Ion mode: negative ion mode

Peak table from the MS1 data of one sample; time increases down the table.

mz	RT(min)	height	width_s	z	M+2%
508.597	5.75	1.6e1	8	-	-
146.921	5.75	1.3e1	6	-	-
240.859	5.77	3.6e1	13	-	-
309.768	5.77	2.5e1	19	-	-
605.653	5.77	1.3e1	9	-	-
561.652	5.77	1.2e1	11	-	-
530.722	5.77	1.1e1	9	-	-
364.722	5.78	3.1e1	9	-	-
246.849	5.78	3.0e1	18	-	-
246.931	5.78	2.5e1	7	-	-
244.850	5.78	2.4e1	8	-	-
166.881	5.80	2.0e1	7	-	-
236.862	5.80	1.5e1	7	-	-
319.744	5.80	1.4e1	7	-	-
536.702	5.80	1.1e1	6	-	-
362.708	5.82	3.1e1	9	-	-
187.883	5.82	1.8e1	23	-	-
184.884	5.82	1.4e1	7	-	-
253.826	5.82	1.3e1	7	-	-
361.708	5.83	3.0e1	15	-	-
344.843	5.83	2.6e1	18	-	-
163.884	5.83	2.5e1	28	-	-
188.879	5.83	2.4e1	10	-	-
494.708	5.83	2.1e1	8	-	-
677.579	5.83	1.3e1	8	-	-
610.611	5.83	1.2e1	7	-	-
260.810	5.85	1.5e1	9	-	-
673.553	5.85	1.1e1	12	-	-
242.852	5.87	3.2e1	7	-	-
246.928	5.87	2.9e1	9	-	-
365.717	5.87	2.8e1	9	-	-
360.718	5.87	2.8e1	7	-	-
296.784	5.87	2.4e1	5	-	-
442.671	5.87	1.7e1	6	-	-
332.767	5.87	1.4e1	7	-	-
357.710	5.87	1.3e1	4	-	-
115.915	5.87	1.2e1	6	-	-
310.774	5.88	3.0e1	8	-	-
220.821	5.88	2.9e1	7	-	-
190.881	5.88	2.7e1	37	-	-
532.705	5.88	1.7e1	8	-	-
490.768	5.88	9.8e0	8	-	-
359.708	5.90	2.2e1	6	-	-
222.853	5.90	1.3e1	7	-	-
238.857	5.92	2.3e1	20	-	-
447.652	5.92	1.6e1	6	-	-
222.820	5.94	2.5e1	11	-	-
316.859	5.94	1.3e1	11	-	-
299.775	5.95	2.8e1	18	-	-
438.672	5.97	2.1e1	12	-	-
188.882	5.97	1.3e1	9	-	-
382.720	5.97	1.1e1	10	-	-
535.707	5.99	1.4e1	9	-	-
250.931	6.00	3.4e1	32	-	-
219.823	6.00	1.6e1	7	-	-
436.669	6.00	1.3e1	10	-	-
244.848	6.02	3.2e1	14	-	-
142.892	6.02	2.4e1	19	-	-
148.897	6.02	2.1e1	18	-	-
200.882	6.02	1.6e1	5	-	-
363.707	6.04	2.6e1	10	-	-
261.817	6.05	1.4e1	14	-	-
220.823	6.07	2.9e1	8	-	-
503.696	6.07	1.3e1	7	-	-
270.859	6.09	2.2e1	9	-	-
418.776	6.11	2.1e1	15	-	-
344.843	6.11	2.0e1	6	-	-
300.861	6.11	9.1e0	6	-	-
360.712	6.12	3.2e1	18	-	-
529.692	6.12	2.3e1	12	-	-
188.878	6.12	1.8e1	7	-	-
204.884	6.12	1.2e1	16	-	-
639.613	6.12	7.2e0	8	-	-
340.847	6.14	2.5e1	30	-	-
187.877	6.14	2.1e1	8	-	-
146.923	6.14	1.8e1	9	-	-
490.680	6.16	1.7e1	8	-	-
527.697	6.16	1.6e1	8	-	-
101.963	6.16	1.6e1	28	-	-
330.757	6.16	1.3e1	8	-	-
319.745	6.16	1.2e1	14	-	-
404.699	6.16	1.0e1	9	-	-
591.555	6.16	8.2e0	7	-	-
270.852	6.17	2.9e1	13	-	-
256.819	6.17	1.9e1	28	-	-
217.818	6.17	1.7e1	10	-	-
436.657	6.17	1.4e1	16	-	-
593.563	6.17	1.3e1	10	-	-
176.881	6.17	1.2e1	8	-	-
321.740	6.17	1.2e1	13	-	-
821.306	6.19	2.6e1	4	-	-
220.819	6.19	2.6e1	13	-	-
237.858	6.19	1.5e1	10	-	-
555.619	6.19	1.0e1	7	-	-
592.143	6.21	2.9e1	8	-	-
594.535	6.21	9.1e0	11	-	-
142.939	6.22	7.1e0	10	-	-
364.706	6.24	2.7e1	13	-	-
301.774	6.26	3.3e1	13	-	-
115.916	6.26	1.9e1	11	-	-
